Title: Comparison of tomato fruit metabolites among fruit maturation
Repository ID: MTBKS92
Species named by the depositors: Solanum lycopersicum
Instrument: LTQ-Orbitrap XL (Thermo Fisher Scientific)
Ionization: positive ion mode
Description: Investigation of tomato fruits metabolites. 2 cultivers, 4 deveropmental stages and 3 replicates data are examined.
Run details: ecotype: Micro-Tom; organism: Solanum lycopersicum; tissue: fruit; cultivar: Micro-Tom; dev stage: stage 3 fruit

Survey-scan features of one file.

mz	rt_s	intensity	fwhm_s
136.062	78	3.0e5	6
133.032	78	3.0e5	6
402.088	78	2.9e5	12
372.114	78	2.7e5	6
123.047	78	2.4e5	8
356.119	78	2.3e5	6
410.074	78	2.1e5	9
339.092	78	2.1e5	6
349.067	78	2.0e5	6
482.107	78	1.9e5	9
172.060	78	1.8e5	10
123.055	78	1.6e5	10
324.059	78	1.6e5	5
309.088	78	1.5e5	5
282.120	78	1.5e5	7
233.059	78	1.2e5	4
239.112	78	1.0e5	6
536.161	78	9.7e4	5
263.087	78	9.2e4	6
337.076	78	9.1e4	5
148.043	78	8.7e4	8
211.058	78	8.4e4	8
344.134	78	8.2e4	5
247.092	78	7.5e4	7
371.113	78	6.9e4	4
500.118	78	6.6e4	5
327.456	78	6.3e4	13
168.066	78	5.9e4	14
330.118	78	5.9e4	6
105.037	78	5.7e4	5
189.123	78	5.3e4	9
577.872	78	4.5e4	6
385.061	79	4.1e5	5
332.134	79	4.0e5	5
170.081	79	3.9e5	6
276.108	79	2.8e5	5
139.003	79	2.6e5	5
120.066	79	2.4e5	6
152.057	79	1.6e5	6
144.102	79	1.6e5	6
144.066	79	1.5e5	7
192.087	79	1.4e5	5
332.562	79	1.2e5	5
160.060	79	1.1e5	5
116.071	79	1.1e5	6
256.129	79	1.1e5	5
104.053	79	1.1e5	5
540.097	79	9.1e4	5
470.144	79	7.5e4	5
174.113	79	7.0e4	5
393.046	79	6.7e4	9
556.092	79	6.0e4	6
111.008	79	4.7e4	5
206.066	80	2.8e5	6
307.083	80	2.5e5	6
151.152	80	1.6e5	6
154.086	80	1.4e5	6
106.069	80	1.1e5	5
210.068	80	1.1e5	6
152.071	80	7.4e4	12
159.029	80	7.3e4	13
666.209	80	7.1e4	5
137.060	80	6.1e4	5
210.075	80	5.2e4	9
308.021	82	3.9e5	13
599.058	82	2.6e5	13
210.065	82	1.9e5	9
404.035	82	1.4e5	9
224.095	82	1.3e5	5
197.081	82	1.3e5	14
344.091	82	7.0e4	5
594.115	82	6.0e4	10
173.140	82	5.7e4	5
407.043	82	5.7e4	9
786.142	82	5.2e4	9
615.035	83	3.7e5	11
343.123	83	2.0e5	13
437.104	83	1.5e5	5
440.981	83	1.2e5	12
128.071	83	1.2e5	13
807.062	83	1.1e5	8
109.028	83	8.8e4	38
601.047	83	7.7e4	11
442.976	83	4.8e4	16
429.026	83	4.7e4	12
577.627	83	4.7e4	13
115.039	84	4.1e5	16
267.107	84	3.9e5	7
314.144	84	2.4e5	11
631.198	84	2.3e5	16
454.130	84	1.1e5	5
393.983	84	8.2e4	17
469.145	84	7.2e4	16
327.447	84	6.5e4	13
126.055	84	6.3e4	35
513.054	84	6.2e4	6
278.095	84	6.1e4	14
135.065	84	4.7e4	9
476.161	84	4.6e4	6
621.052	84	4.5e4	7
305.063	86	2.7e5	7
225.043	86	1.7e5	7
584.218	86	1.3e5	6
402.160	86	1.2e5	7
258.108	86	8.3e4	8
199.153	86	7.2e4	58
247.165	86	5.0e4	14
221.092	87	3.5e5	7
322.107	87	1.2e5	12
214.011	87	1.1e5	7
315.048	87	1.1e5	9
193.082	87	1.0e5	7
423.008	87	8.7e4	16
175.087	87	7.3e4	9
398.202	87	6.3e4	7
472.112	87	5.9e4	7
446.052	87	4.7e4	9
214.071	88	2.8e5	8
324.129	88	1.9e5	16
232.082	88	1.7e5	8
212.008	88	1.5e5	12
132.097	88	1.3e5	12
262.998	88	1.0e5	31
200.055	88	8.5e4	7
307.150	88	7.0e4	5
236.999	88	6.2e4	17
300.192	88	6.0e4	7
328.160	88	5.6e4	8
318.191	88	4.9e4	13
362.086	90	2.3e5	7
287.980	90	2.0e5	23
205.082	90	1.2e5	9
136.076	90	1.1e5	7
632.202	90	6.9e4	18
603.072	90	6.4e4	12
192.069	90	6.4e4	7
220.082	90	5.7e4	8
310.059	90	5.0e4	9
176.092	91	3.7e5	8
165.055	91	3.2e5	7
170.045	91	2.3e5	8
408.186	91	1.5e5	12
319.150	91	1.0e5	8
226.011	91	1.0e5	9
139.050	91	8.7e4	6
427.017	91	8.6e4	14
311.134	91	5.9e4	8
397.056	91	4.9e4	28
206.102	92	3.7e5	9
241.155	92	2.9e5	25
132.105	92	9.8e4	13
366.133	92	9.5e4	10
342.139	92	9.3e4	10
704.225	92	8.4e4	11
104.107	92	8.4e4	40
136.508	92	7.7e4	13
276.108	94	3.0e5	9
166.072	94	1.4e5	7
474.218	94	1.0e5	11
332.074	94	7.2e4	7
327.440	94	5.9e4	18
278.087	94	4.9e4	11
490.240	94	4.9e4	10
328.125	95	1.9e5	9
199.157	95	6.7e4	12
378.081	95	6.3e4	11
269.101	96	4.2e5	8
242.982	96	7.3e4	36
431.202	96	5.2e4	8
414.176	97	2.2e5	14
194.085	97	8.3e4	10
577.501	97	4.7e4	7
186.076	100	1.1e5	8
191.103	100	7.8e4	10
327.434	100	6.7e4	16
528.368	100	5.0e4	11
187.155	101	1.0e5	8
327.155	101	7.0e4	5
302.087	101	4.5e4	8
190.071	102	3.7e5	9
154.050	102	8.9e4	9
172.060	102	8.6e4	8
368.155	102	5.6e4	11
327.448	102	5.0e4	14
140.034	102	4.6e4	9
233.113	104	1.3e5	9
229.155	105	2.1e5	14
270.155	105	1.6e5	13
167.136	105	1.1e5	12
311.134	105	6.8e4	15
253.128	107	3.7e5	12
567.191	107	9.6e4	8
333.265	107	7.8e4	9
158.623	107	7.0e4	11
322.055	107	6.6e4	9
333.118	107	5.2e4	10
328.160	108	2.0e5	14
267.097	108	1.2e5	11
149.081	108	9.7e4	16
171.065	108	8.1e4	11
680.224	108	6.0e4	13
460.194	108	5.3e4	9
439.145	108	5.0e4	11
456.171	108	4.9e4	10
336.122	108	4.5e4	10
322.107	110	2.2e5	11
168.088	110	6.4e4	10
284.134	110	5.8e4	13
383.145	111	1.8e5	11
151.096	111	7.4e4	24
390.139	111	5.6e4	33
209.128	111	4.6e4	20
453.185	113	4.3e5	8
614.229	113	2.4e5	13
182.129	113	8.4e4	17
234.097	115	6.3e4	17
360.129	116	5.9e4	15
315.048	118	2.9e5	14
322.150	118	2.9e5	14
294.118	118	1.2e5	14
454.190	118	1.0e5	17
240.134	118	9.0e4	10
299.074	118	8.8e4	14
282.155	118	7.0e4	32
301.050	118	5.5e4	12
378.139	118	5.3e4	18
206.102	120	1.5e5	14
116.071	120	1.3e5	14
473.105	120	1.1e5	14
174.076	120	6.7e4	19
322.113	120	4.5e4	15
298.150	122	3.8e5	18
348.129	122	1.4e5	14
379.160	122	9.7e4	16
886.319	122	7.9e4	11
119.070	122	4.5e4	14
327.433	123	5.1e4	21
184.060	125	2.5e5	16
181.086	125	5.4e4	19
199.096	127	1.4e5	22
217.107	127	1.2e5	18
240.144	127	8.9e4	13
140.034	127	5.2e4	12
223.118	129	1.1e5	18
225.080	132	1.8e5	25
154.050	132	5.7e4	17
171.029	137	5.8e4	17
423.035	137	5.4e4	27
143.515	137	5.0e4	21
297.118	137	4.7e4	21
314.144	139	1.6e5	17
304.139	139	7.3e4	19
291.002	139	6.8e4	21
301.996	139	6.3e4	17
168.102	140	3.1e5	14
151.075	140	2.7e5	15
245.006	140	2.5e5	25
342.139	140	2.0e5	20
252.108	140	1.0e5	20
466.004	140	5.9e4	17
327.444	140	4.6e4	19
437.051	142	8.1e4	15
501.208	142	5.4e4	13
467.012	142	4.6e4	16
161.044	143	3.0e5	21
277.013	143	1.2e5	23
229.032	143	9.3e4	23
538.127	143	7.3e4	16
305.967	143	6.2e4	26
327.452	143	5.2e4	13
451.039	143	4.5e4	10
143.034	145	2.8e5	23
286.092	145	1.2e5	13
306.975	145	7.5e4	23
199.150	147	6.1e4	16
383.145	149	3.3e5	16
396.186	149	1.2e5	19
160.072	150	5.8e4	17
361.149	152	7.6e4	21
555.255	153	6.8e4	12
457.218	153	5.9e4	14
225.087	153	5.2e4	21
158.160	153	4.7e4	10
185.165	155	1.8e5	20
190.107	155	1.5e5	27
191.082	155	9.5e4	16
353.197	155	6.5e4	9
366.202	155	6.2e4	13
199.152	155	5.9e4	16
175.087	155	5.1e4	16
120.081	156	3.7e5	6
369.322	156	1.1e5	15
177.106	156	5.7e4	17
567.379	156	4.8e4	14
519.218	156	4.5e4	13
581.234	158	1.2e5	15
482.187	159	1.0e5	23
100.076	160	5.4e4	24
199.149	162	5.5e4	7
209.092	163	5.1e4	21
327.461	163	4.6e4	12
570.218	164	1.3e5	11
149.060	164	7.6e4	16
508.202	167	5.8e4	15
342.141	169	2.1e5	19
382.186	169	5.6e4	14
250.039	169	4.5e4	17
166.082	172	1.2e5	16
166.089	172	1.1e5	19
327.444	172	4.7e4	25
427.378	173	5.0e4	210
139.075	175	4.6e4	177
199.153	177	5.1e4	19
280.048	177	4.5e4	23
234.134	179	2.1e5	18
199.096	179	1.7e5	21
138.091	179	8.9e4	18
320.134	179	8.8e4	19
141.055	179	6.2e4	19
253.155	179	5.5e4	18
265.023	179	5.4e4	113
279.159	179	5.2e4	216
262.165	180	1.7e5	21
153.091	184	4.7e4	269
169.086	186	1.9e5	563
122.126	186	1.1e5	301
158.003	188	2.8e5	518
141.959	188	2.7e5	113
171.102	190	1.1e5	283
131.070	192	1.1e5	27
390.139	194	1.2e5	25
113.060	196	2.0e5	28
293.123	196	1.1e5	27
322.113	196	5.9e4	19
355.102	196	5.2e4	25
186.173	198	5.3e4	27
275.112	198	4.6e4	19
251.139	199	5.5e4	23
221.092	201	4.9e4	33
380.149	205	1.9e5	25
155.107	213	1.1e5	241
235.176	213	7.3e4	15
235.184	213	6.1e4	63
177.034	215	1.6e5	217
141.091	215	1.0e5	276
187.097	215	8.6e4	278
134.987	215	7.5e4	209
227.103	217	4.8e4	31
110.009	219	4.7e4	192
146.118	221	4.9e4	17
365.155	223	5.8e4	33
359.104	226	1.5e5	33
195.123	228	5.8e4	57
220.039	228	4.8e4	151
232.154	230	6.6e4	209
204.027	230	5.1e4	120
195.088	232	4.2e5	31
584.218	232	1.2e5	21
327.441	234	5.5e4	21
220.118	236	3.0e5	25
113.132	236	8.2e4	274
199.154	236	5.5e4	13
158.118	238	3.9e5	21
182.985	238	1.9e5	520
123.080	238	1.3e5	331
171.149	240	4.2e5	542
125.986	240	2.0e5	232
163.133	240	1.4e5	528
167.013	240	1.2e5	183
392.288	240	7.0e4	355
249.206	240	6.0e4	90
215.128	240	5.7e4	271
199.155	240	5.2e4	8
122.096	242	3.2e5	19
1118.723	242	1.1e5	521
204.123	242	9.6e4	233
199.180	242	8.7e4	382
231.170	242	8.2e4	19
371.316	244	8.9e4	530
187.126	244	4.5e4	253
105.070	245	1.6e5	17
195.088	253	4.4e5	23
280.048	253	9.9e4	27
181.122	253	5.2e4	199
181.086	253	5.0e4	31
242.084	263	1.6e5	19
391.284	265	2.8e5	542
153.127	269	4.5e4	230
244.238	271	9.0e4	17
195.088	273	4.0e5	27
199.156	273	5.3e4	12
346.222	273	4.9e4	212
124.015	274	6.6e4	470
309.144	274	5.8e4	21
291.107	280	8.4e4	23
368.155	280	6.2e4	23
129.055	282	7.0e4	27
364.233	284	5.2e4	203
235.176	288	4.5e4	42
480.171	292	3.0e5	17
